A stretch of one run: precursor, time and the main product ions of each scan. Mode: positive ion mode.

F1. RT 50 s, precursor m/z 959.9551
Mass  abundance (%)
297.9370  26
360.9228  57
384.9768  60
419.1381  55
445.4619  25
493.5173  11
567.9667  55
623.6149  51
643.9166  60
644.6794  60
652.1497  43
682.6743  64
693.2872  66
714.6683  11
734.5119  100
747.8357  72
766.6979  87
766.7475  94
810.2405  51
864.9603  74
925.2599  32

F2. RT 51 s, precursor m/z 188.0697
Mass  abundance (%)
91.0479  28
116.0470  37
118.0662  21
118.9356  25
119.0703  24
142.0631  30
143.0706  33
143.1207  25
144.0808  56
146.0586  32
146.0764  14
147.0619  21
155.0727  29
161.9989  20
170.0593  25
175.9802  35
188.0706  100

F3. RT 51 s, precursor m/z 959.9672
Mass  abundance (%)
211.1060  19
400.9107  16
416.6803  8
596.3350  21
625.9427  11
652.1137  18
704.8215  11
709.8130  18
712.4667  5
738.1082  9
746.5621  8
754.4354  20
807.2628  6
809.5716  14
877.4077  17
884.5319  10
942.8994  13
953.3052  16
958.0244  12
959.9762  100

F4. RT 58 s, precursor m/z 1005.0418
Mass  abundance (%)
115.0329  45
313.2019  35
409.2464  36
447.9307  5
568.8582  43
601.9031  26
620.0954  32
657.2518  20
723.1311  46
778.1140  24
778.4360  32
857.3259  45
885.2125  32
904.9275  27
922.0170  20
943.9847  100
944.0316  32
944.9881  31
946.4532  10
946.9799  32
964.7444  39
995.6502  23

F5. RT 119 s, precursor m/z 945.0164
Mass  abundance (%)
361.0398  32
401.9875  23
484.8234  25
587.4161  19
625.0717  23
630.9871  28
636.8902  23
656.1046  36
713.9818  34
742.0989  37
842.9175  29
862.5090  27
870.0892  30
876.4059  25
907.5042  34
945.0089  100

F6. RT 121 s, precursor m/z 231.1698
Mass  abundance (%)
116.0696  100
118.0798  34
123.0800  30
138.0542  32
147.1078  41
169.1514  33
183.1143  68
184.1170  33
185.1664  29
191.9396  40
194.9501  32
209.0175  31
209.9710  35
213.1205  49
214.1008  33
216.1062  32
220.0918  31
224.9937  52
229.1022  35
229.1554  34
229.1880  41
231.1687  35

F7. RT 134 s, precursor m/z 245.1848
Mass  abundance (%)
115.0521  70
117.0892  73
123.1418  78
134.1027  80
135.0540  86
138.9701  88
139.9031  70
159.9736  61
185.0851  100
185.1257  59
189.1306  63
199.1857  72
205.0398  67
210.1123  67
213.1408  56
222.2258  78
226.1654  61
227.1752  66
228.1272  58
243.1196  63
243.1834  75
243.2452  81

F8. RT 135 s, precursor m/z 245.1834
Mass  abundance (%)
130.0474  66
132.1050  55
159.0761  73
171.1295  89
180.1017  64
183.1676  52
197.1293  69
200.1249  100
201.1539  97
203.0893  64
209.1987  66
215.1124  61
222.9532  83
223.9410  61
227.1092  50
228.1001  62
228.1422  61
229.2157  55
230.0551  67
243.1418  78
243.1718  67
243.2287  77

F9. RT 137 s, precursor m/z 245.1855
Mass  abundance (%)
132.0798  46
132.1029  39
137.0761  33
162.0114  47
171.1243  53
180.9520  46
182.1051  45
183.0060  34
185.0038  48
187.0996  62
189.1661  34
197.1263  35
199.1817  69
201.1878  33
209.1152  54
211.1087  55
211.1666  47
228.1181  42
229.2157  36
243.1373  99
243.2375  50
245.1842  100

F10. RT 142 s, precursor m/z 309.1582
Mass  abundance (%)
97.0343  40
120.0495  36
121.0592  38
136.0620  55
143.0255  25
146.0571  26
147.0420  60
149.0283  29
175.0362  31
219.0595  28
220.0711  26
228.0490  24
239.0867  30
251.0909  100
267.1596  38
275.0902  30
276.1971  25
285.1060  26
289.1868  24
302.1531  31
307.1476  83
307.1862  28

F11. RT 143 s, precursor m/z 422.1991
Mass  abundance (%)
139.0476  55
181.9281  31
182.0838  37
197.0288  56
206.0986  41
219.0508  39
230.9255  30
241.1439  30
243.0670  31
243.1291  30
249.1523  51
335.1477  31
341.2491  46
359.0911  30
379.2420  66
392.2349  46
405.2182  35
411.6942  33
413.7119  51
416.8023  54
420.2592  44
422.1995  100

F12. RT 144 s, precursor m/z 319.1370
Mass  abundance (%)
92.8937  19
98.9673  14
144.0725  20
147.0645  13
164.9944  22
168.9446  25
171.1376  15
182.0598  20
187.1069  21
201.1176  6
205.0914  7
205.1855  26
213.8856  16
221.0646  19
222.9417  14
260.2116  8
261.1339  29
263.1349  15
274.1177  15
295.1098  10
317.2106  25
319.1392  100

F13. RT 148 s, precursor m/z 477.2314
Mass  abundance (%)
173.0932  17
177.0485  15
189.0431  16
197.0846  14
221.0880  14
229.1264  14
251.0881  16
281.0909  15
336.9865  13
343.1894  13
393.2327  16
403.2014  15
404.0971  16
435.1216  18
439.8422  14
455.8425  13
459.7261  18
460.1658  19
469.9300  18
472.5785  18
475.3126  16
477.2330  100

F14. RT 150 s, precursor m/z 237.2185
Mass  abundance (%)
77.9313  51
113.9660  37
125.0954  82
137.1344  53
161.0781  86
212.1483  96
219.1156  100
235.1364  71

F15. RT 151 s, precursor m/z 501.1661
Mass  abundance (%)
199.1184  54
213.1061  61
239.1299  39
261.1304  63
274.1042  52
283.2139  46
321.0989  72
324.2235  48
340.1470  39
360.2008  43
381.1242  55
381.1824  57
413.0199  54
417.0543  46
433.2098  76
435.1839  100
441.2919  72
490.2639  88
492.7437  57
498.2150  84
498.2861  42
499.2684  55

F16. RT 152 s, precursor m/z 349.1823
Mass  abundance (%)
110.0419  18
111.0757  16
187.1051  19
194.0701  13
202.1177  12
204.8745  11
235.1027  11
237.1273  11
238.9667  16
239.1205  15
250.1539  23
307.0996  14
311.1764  9
317.1239  10
318.1703  18
325.1379  13
331.0646  12
334.1754  9
347.1012  13
347.2162  8
347.2681  9
349.1811  100

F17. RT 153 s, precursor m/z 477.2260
Mass  abundance (%)
119.0550  33
123.0447  29
136.0783  30
201.1314  21
217.0845  25
217.1079  25
235.1180  32
253.0978  23
290.0539  25
300.0705  27
330.0080  28
358.1411  24
387.1859  30
390.9980  23
398.3880  30
411.4639  38
439.2412  25
454.7085  25
474.0072  30
475.2820  35
475.3214  22
477.2315  100

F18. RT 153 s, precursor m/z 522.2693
Mass  abundance (%)
132.1004  31
181.1288  31
199.9307  35
239.0959  32
251.1290  33
267.1141  54
295.2324  38
333.1211  34
342.1429  32
360.0986  37
379.1255  31
455.1500  34
459.2439  55
465.0070  36
465.0457  40
480.4638  43
480.9787  39
498.4680  38
514.9318  36
519.6260  40
520.3476  43
522.2681  100

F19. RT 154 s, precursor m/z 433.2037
Mass  abundance (%)
125.0352  18
129.1049  11
133.0883  12
171.1348  10
225.1400  12
231.1644  14
243.1135  10
246.1517  12
247.1363  10
281.0875  11
297.1815  10
332.2245  13
352.1924  12
353.1268  13
387.2761  11
389.1152  14
391.2067  12
397.0822  14
409.6774  11
428.2035  12
431.2690  11
433.1994  100

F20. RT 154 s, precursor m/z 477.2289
Mass  abundance (%)
85.9850  14
225.0116  16
237.2224  17
249.1585  21
251.1259  14
262.1573  19
299.0406  15
312.1884  17
313.0963  14
316.7802  19
319.1687  22
344.1449  25
347.6577  19
358.1299  18
386.2076  21
394.2279  14
398.1935  15
400.2415  22
412.9106  15
443.2045  17
459.2610  23
477.2300  100

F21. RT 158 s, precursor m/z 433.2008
Mass  abundance (%)
96.0780  14
120.0817  16
159.0888  12
168.9315  15
177.0247  16
179.1762  15
202.1194  20
229.1174  14
240.1405  14
245.1474  19
248.0885  15
276.0683  17
320.9420  13
361.4068  16
366.1937  16
375.4339  15
411.2018  15
413.1777  15
415.2516  29
416.8308  18
431.2131  17
433.2072  100

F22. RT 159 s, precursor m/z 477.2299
Mass  abundance (%)
177.0497  13
221.0749  10
229.1566  14
231.1101  10
241.0729  15
251.1797  11
256.9470  10
264.9621  11
279.0925  10
296.2115  11
363.0319  12
386.2235  9
391.8961  10
395.1930  14
407.2161  13
416.1404  12
433.2058  9
435.4000  15
459.2891  17
469.6628  12
474.6535  10
477.2295  100

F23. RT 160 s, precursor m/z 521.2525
Mass  abundance (%)
147.0475  14
166.0595  9
216.0508  12
242.0690  9
303.2233  9
324.1448  9
326.0432  9
342.9278  10
370.1885  11
424.0911  10
476.2507  11
481.8526  12
484.2891  10
486.7318  10
504.2663  9
507.5173  10
512.0099  13
512.2716  10
518.2895  17
518.6107  9
519.6129  10
521.2537  100

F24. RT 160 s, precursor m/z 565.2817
Mass  abundance (%)
185.0663  19
202.1122  17
212.0557  20
241.1316  19
259.1306  15
284.0352  15
319.1583  16
323.1745  16
339.1898  16
347.1609  17
356.1668  23
387.2020  14
388.0876  16
460.1191  22
461.7300  23
512.9561  26
540.0118  22
550.1787  17
562.3504  16
562.6855  16
562.7233  18
565.2802  100

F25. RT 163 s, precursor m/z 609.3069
Mass  abundance (%)
88.9107  26
223.1019  22
226.9503  18
259.0856  23
283.1501  17
287.1226  21
290.0471  20
346.1675  17
380.1222  18
395.7072  20
475.2604  21
491.2293  17
545.2317  19
547.8187  18
572.7861  21
575.2132  18
605.7815  19
605.8305  27
606.2176  22
607.2618  16
607.3157  18
609.3094  100

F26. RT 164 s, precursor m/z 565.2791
Mass  abundance (%)
146.1678  13
201.1342  14
216.0681  12
239.8228  12
245.0912  12
255.1315  12
283.1535  15
307.1590  16
321.0845  12
321.1345  11
389.1309  14
419.1378  11
437.4037  13
451.2055  18
475.7682  11
484.0654  14
508.5611  12
547.2505  12
559.7524  12
562.1429  11
562.2792  15
565.2854  100

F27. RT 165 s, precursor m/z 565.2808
Mass  abundance (%)
188.1030  12
219.1362  13
240.0140  15
243.1198  12
277.0944  12
278.0261  15
283.1435  13
297.0890  18
330.1420  12
346.1047  14
367.3601  15
368.1616  13
397.3084  14
460.7253  12
499.2862  13
512.6088  13
562.4399  14
562.8837  20
563.1387  13
563.1906  12
563.2662  16
565.2823  100

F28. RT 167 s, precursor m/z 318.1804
Mass  abundance (%)
118.0625  39
132.0777  48
145.0823  44
149.0624  31
159.0838  36
167.0767  44
175.0759  32
183.0896  49
185.1258  31
189.0651  50
200.1364  44
205.0713  38
205.0990  100
235.0297  32
240.1343  45
268.0975  48
270.0466  35
276.1444  47
296.1772  35
301.1518  43
302.1360  35
316.1385  75

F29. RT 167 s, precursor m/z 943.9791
Mass  abundance (%)
125.0709  89
283.1570  77
382.1857  61
480.2111  77
483.2471  84
665.1027  63
680.0557  87
703.2480  75
726.2766  80
731.4672  57
737.0652  63
743.2434  75
747.1498  80
770.2619  96
785.3486  77
813.5465  95
858.2825  59
862.1000  100
884.8401  96
901.9609  70
939.9197  70
942.4625  64

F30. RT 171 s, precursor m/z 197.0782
Mass  abundance (%)
76.0019  14
121.1051  15
133.0882  18
146.9895  20
151.1154  16
156.9589  39
156.9895  13
157.8710  16
159.0661  13
163.1459  16
164.0318  24
169.0504  25
173.9872  16
175.1126  16
177.0511  13
179.1761  16
181.1101  19
182.0407  15
186.0748  15
191.0047  15
195.0974  20
197.0794  100

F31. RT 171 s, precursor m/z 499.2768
Mass  abundance (%)
133.0905  47
162.1129  55
168.0634  62
173.0853  48
245.9987  46
249.1082  40
251.1763  46
271.1465  46
279.1672  45
283.1400  81
306.1517  43
340.1689  45
375.1870  46
393.1616  40
398.1418  58
398.4040  45
453.1057  40
461.1140  47
494.6052  52
495.8498  68
496.2487  41
499.2749  100

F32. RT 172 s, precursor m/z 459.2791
Mass  abundance (%)
109.0482  35
133.0862  100
140.0491  33
171.0927  40
175.0862  33
177.1138  54
189.0676  35
212.1018  35
239.0871  94
241.0706  78
245.1191  45
319.0584  34
372.2417  35
380.0716  33
393.2088  77
412.2595  34
412.6637  71
445.4194  42
448.7524  49
456.4756  36
457.7692  35
459.2808  68

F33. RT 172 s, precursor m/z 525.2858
Mass  abundance (%)
129.1049  15
131.0047  14
181.0562  15
219.1007  14
265.1335  19
274.0249  14
281.2109  16
285.0723  14
299.1403  17
307.1501  14
337.1581  13
351.1248  18
367.1233  16
408.1358  13
443.1038  15
500.6966  21
520.1976  15
522.2555  22
522.3197  13
523.0523  15
523.2661  22
525.2889  100

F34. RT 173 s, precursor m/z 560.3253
Mass  abundance (%)
133.0905  38
141.1039  32
188.0728  32
199.0649  31
212.9839  29
236.2240  32
265.1495  30
305.1843  38
313.2159  28
344.2666  37
374.1428  29
374.1967  31
385.0818  37
397.2645  29
506.4805  37
523.7854  29
543.3053  87
544.3368  33
556.9962  31
558.2900  34
558.7355  28
560.3289  100

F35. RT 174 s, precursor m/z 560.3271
Mass  abundance (%)
99.0028  35
130.0632  30
259.2200  39
277.1472  32
308.2027  29
397.2922  45
471.9078  38
488.8191  42
489.5718  40
511.2889  35
517.1516  31
524.8198  34
543.3000  100
544.3093  36
545.2267  34
545.6404  30
546.2729  29
550.7571  31
550.9486  34
557.3297  48
557.7668  41
560.3226  80

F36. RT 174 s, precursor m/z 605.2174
Mass  abundance (%)
124.8394  28
129.1049  26
213.1291  29
246.1203  27
322.1373  35
327.1974  31
345.0499  31
351.2068  28
435.2043  25
455.9357  26
457.1434  28
512.2750  30
573.5148  31
574.8788  38
587.3318  51
587.9030  43
588.2891  37
588.3567  33
590.2603  28
595.2125  44
598.3095  33
605.2126  100

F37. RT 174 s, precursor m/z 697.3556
Mass  abundance (%)
234.0540  18
255.0583  16
296.1393  21
299.0714  16
304.1802  17
320.1079  19
366.1934  19
427.4170  18
465.6766  18
502.1004  17
533.2796  20
548.9929  16
551.1121  24
564.4803  27
565.3111  25
577.1429  19
614.5518  18
615.9736  22
687.3042  18
694.3086  22
695.4103  18
697.3536  100

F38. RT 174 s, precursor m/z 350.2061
Mass  abundance (%)
103.0556  26
113.1239  25
157.1368  37
166.0910  35
175.1152  26
185.1247  100
194.0285  24
197.1040  24
199.1449  30
208.0991  34
208.8045  44
214.1618  26
217.0991  37
239.0911  27
241.0743  49
259.2488  25
285.0756  26
296.1632  35
308.1153  26
316.1463  34
319.7662  30
333.2663  24

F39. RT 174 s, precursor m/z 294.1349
Mass  abundance (%)
107.0476  19
112.1164  23
143.0825  23
145.0174  19
159.0811  19
168.1433  16
177.0961  15
189.1223  15
203.1177  24
210.0718  21
211.0740  22
237.2223  15
247.1299  19
258.0005  15
268.1559  18
274.1171  15
274.1863  28
278.1454  19
279.1088  15
279.1366  24
292.1387  16
294.1337  100

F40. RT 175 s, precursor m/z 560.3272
Mass  abundance (%)
95.0487  18
138.0565  12
195.1168  12
201.1539  14
243.1506  14
306.1481  12
308.1608  12
310.0924  13
369.2161  15
382.0609  17
393.1496  13
397.1733  14
411.2268  16
467.5727  12
504.9945  18
535.9948  14
543.3092  100
545.3244  13
551.5140  13
557.7715  12
558.2739  21
560.3307  43

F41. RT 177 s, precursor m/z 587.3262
Mass  abundance (%)
159.0661  31
181.0512  30
205.0854  30
219.1155  33
228.1181  32
243.1227  28
253.1579  34
261.1045  28
276.1541  30
399.1869  30
401.6920  30
441.3669  28
463.6732  30
496.2797  31
499.2859  36
546.3289  34
555.9822  36
559.8229  38
569.3282  28
584.3135  28
585.2761  30
587.3350  100

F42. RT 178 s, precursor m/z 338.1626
Mass  abundance (%)
114.1189  8
121.0350  9
167.0894  7
202.0582  5
210.1122  8
213.0681  9
221.1382  3
225.1279  8
246.0267  5
269.1705  5
291.1768  6
322.1952  7
323.7934  9
336.1210  7
336.1903  7
338.1636  100

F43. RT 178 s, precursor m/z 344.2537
Mass  abundance (%)
110.0627  47
132.1050  26
134.1096  33
154.0903  28
181.0543  36
185.1715  34
186.1643  37
213.1599  100
215.1358  33
227.1722  44
233.0838  36
245.1772  29
260.8536  33
269.1313  28
285.0588  48
296.1324  37
299.1954  27
311.1552  51
324.1946  29
326.1147  33
328.3000  35
342.1907  28

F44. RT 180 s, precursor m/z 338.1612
Mass  abundance (%)
159.0610  9
166.0773  9
171.1191  9
174.0842  9
177.0987  8
186.0855  10
189.1169  7
197.0649  12
205.1024  8
211.1232  13
217.0433  9
241.0602  8
241.1097  9
267.1302  10
277.0576  10
283.0796  8
283.1767  9
301.1677  10
319.1579  7
322.1730  9
336.2266  9
338.1615  100

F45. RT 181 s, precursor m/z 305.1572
Mass  abundance (%)
84.8702  54
132.1004  66
136.9899  46
139.0404  48
141.0424  75
161.0300  54
169.0374  66
193.8400  100
199.1210  89
217.9679  79
220.0685  70
227.7665  58
238.0782  63
239.0835  45
247.0642  49
250.0325  42
259.1111  46
263.9648  44
264.8127  23
289.1088  48
299.9084  66

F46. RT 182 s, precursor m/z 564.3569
Mass  abundance (%)
120.0757  23
198.1057  22
312.1110  30
331.1805  23
332.1845  22
350.2118  25
397.2963  28
412.4415  26
435.1754  24
447.7622  25
475.2299  28
479.2692  41
482.5251  22
490.2108  28
501.5521  25
508.0181  38
544.2375  29
547.3235  30
557.7952  24
558.6228  35
560.0820  37
564.3589  100

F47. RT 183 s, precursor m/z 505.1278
Mass  abundance (%)
135.0841  21
177.1597  24
185.1068  25
200.1334  23
209.1460  28
210.1556  22
250.0767  23
267.1401  20
290.1454  24
313.1139  24
320.2042  23
325.1414  24
332.1483  21
362.8192  28
377.1672  29
413.7197  22
424.2629  24
439.1369  21
501.7564  24
502.2522  23
503.5867  22
505.1303  100

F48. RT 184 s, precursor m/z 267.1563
Mass  abundance (%)
77.0640  8
92.1011  6
109.0960  11
165.0888  11
167.1049  10
169.1540  9
187.0643  8
205.0939  14
226.0697  6
229.2220  10
231.1311  11
245.0755  13
249.1105  19
249.1648  11
250.1239  5
250.1931  13
262.1991  11
262.9602  8
263.3154  5
265.1006  10
265.1405  26
267.1586  100

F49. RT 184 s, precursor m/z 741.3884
Mass  abundance (%)
175.0310  9
202.1403  12
212.0990  9
237.0446  10
265.0947  10
282.3536  10
427.9522  13
450.1745  10
451.2477  14
484.1310  10
509.2525  10
610.5375  10
653.3364  9
654.9068  10
664.2864  11
677.5558  13
682.3305  11
726.3191  14
737.4352  13
739.0817  13
739.3738  12
741.3947  100

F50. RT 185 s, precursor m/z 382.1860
Mass  abundance (%)
120.0802  8
164.9200  8
168.9314  10
172.1647  8
173.0852  9
217.1049  9
221.1279  9
227.1751  8
230.1215  8
249.1313  10
251.1100  8
296.1461  8
313.0680  9
313.2060  8
318.6603  9
327.1685  9
338.1595  12
353.1790  9
358.9588  10
380.1181  10
380.1880  11
382.1860  100

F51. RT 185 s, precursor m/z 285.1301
Mass  abundance (%)
106.9653  13
135.1141  16
138.1734  20
169.1409  15
177.1649  17
227.1241  18
227.1572  15
234.1271  20
241.0633  15
243.2313  12
246.9922  9
247.0204  16
248.2544  15
252.1202  13
260.7315  16
265.1594  22
269.1019  12
275.2221  18
283.0797  13
283.1098  16
283.1575  18
285.1289  100

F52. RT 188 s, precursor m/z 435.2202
Mass  abundance (%)
120.0814  22
120.9892  19
127.0396  24
145.0128  22
210.1240  23
213.1235  18
217.1169  20
245.1318  26
274.1174  21
279.0526  21
279.1257  19
283.1703  20
360.1668  22
367.1618  17
397.2371  23
404.2173  23
412.1897  35
414.1978  18
426.2620  22
432.7129  24
433.2044  41
435.2246  100

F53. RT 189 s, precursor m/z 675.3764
Mass  abundance (%)
117.0698  16
136.0110  16
177.1120  17
207.0797  18
231.1674  20
242.0657  16
278.0957  24
305.1600  16
377.2213  16
391.2027  18
419.2070  21
479.5699  25
524.2502  17
567.6959  18
585.2376  18
591.6685  17
611.3492  18
623.0975  20
637.7844  18
662.7895  22
672.8779  19
675.3726  100

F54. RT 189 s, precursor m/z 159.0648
Mass  abundance (%)
95.0836  22
115.0436  29
117.0542  35
133.0584  34
141.9635  39
159.0676  100

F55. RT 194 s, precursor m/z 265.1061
Mass  abundance (%)
104.0603  44
115.0522  38
116.0707  41
139.0406  53
139.1087  58
145.0943  38
153.0545  52
155.0629  59
169.9368  28
190.0598  64
202.0755  30
204.0693  31
205.0820  100
206.0844  43
207.2661  27
217.0840  46
222.1489  38
245.1194  47
250.1493  62
263.1349  60
263.1897  33
265.1094  48

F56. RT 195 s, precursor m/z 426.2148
Mass  abundance (%)
110.0732  5
187.0807  5
203.0356  4
215.1330  4
236.0620  4
261.1528  4
264.1558  5
274.1338  5
289.0955  5
331.1779  4
349.1512  4
391.1989  4
404.1252  4
405.2021  4
409.2506  4
411.7184  4
415.1055  5
423.7139  6
424.1442  4
424.1729  5
424.2041  4
426.2157  100

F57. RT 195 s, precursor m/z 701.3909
Mass  abundance (%)
127.9497  8
150.0627  8
243.1135  7
295.2188  7
320.2328  8
351.2108  8
395.2046  10
398.0625  9
463.2364  7
470.2925  7
582.1123  7
633.8300  7
652.1087  8
658.3444  12
659.2946  8
683.0275  9
692.3334  7
694.2409  7
697.3331  7
698.3723  9
699.8826  8
701.3926  100

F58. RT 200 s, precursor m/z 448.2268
Mass  abundance (%)
113.9574  5
157.1366  5
199.7816  6
200.9169  6
203.0922  5
205.0811  5
230.1095  5
233.0733  5
243.1227  6
245.1160  5
254.1406  8
258.0614  7
285.1597  7
340.6756  6
384.8124  6
393.7182  6
424.6606  5
437.2419  6
438.2178  5
445.2137  16
446.2053  5
448.2270  100

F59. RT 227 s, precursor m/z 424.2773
Mass  abundance (%)
86.0865  24
110.0682  28
124.0844  23
140.0679  28
167.0662  20
199.1350  23
216.1264  24
265.0782  26
279.0655  23
283.0762  17
312.1811  18
315.0819  26
317.2158  16
378.2616  17
378.2887  25
379.2726  22
386.2854  32
388.2555  17
402.1346  23
421.2630  21
422.2644  22
424.2801  100

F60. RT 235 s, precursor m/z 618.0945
Mass  abundance (%)
139.0803  43
162.0215  55
185.1256  46
199.1266  55
272.1304  70
299.1058  49
314.2064  67
320.1577  55
394.8245  59
520.7696  63
523.6440  52
569.6129  68
572.0809  44
577.4249  51
582.0685  61
589.9072  65
596.0672  55
609.5097  100
611.3242  65
612.8211  48
614.3099  67
614.6454  67

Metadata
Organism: Homo sapiens
Acquired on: maXis
Preparation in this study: Skin swabs extracted in 50% ethanol, analysed by LC-MS/MS on a Bruker maXis qTOF.
Run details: time: day 6; material: facial skin swab
Data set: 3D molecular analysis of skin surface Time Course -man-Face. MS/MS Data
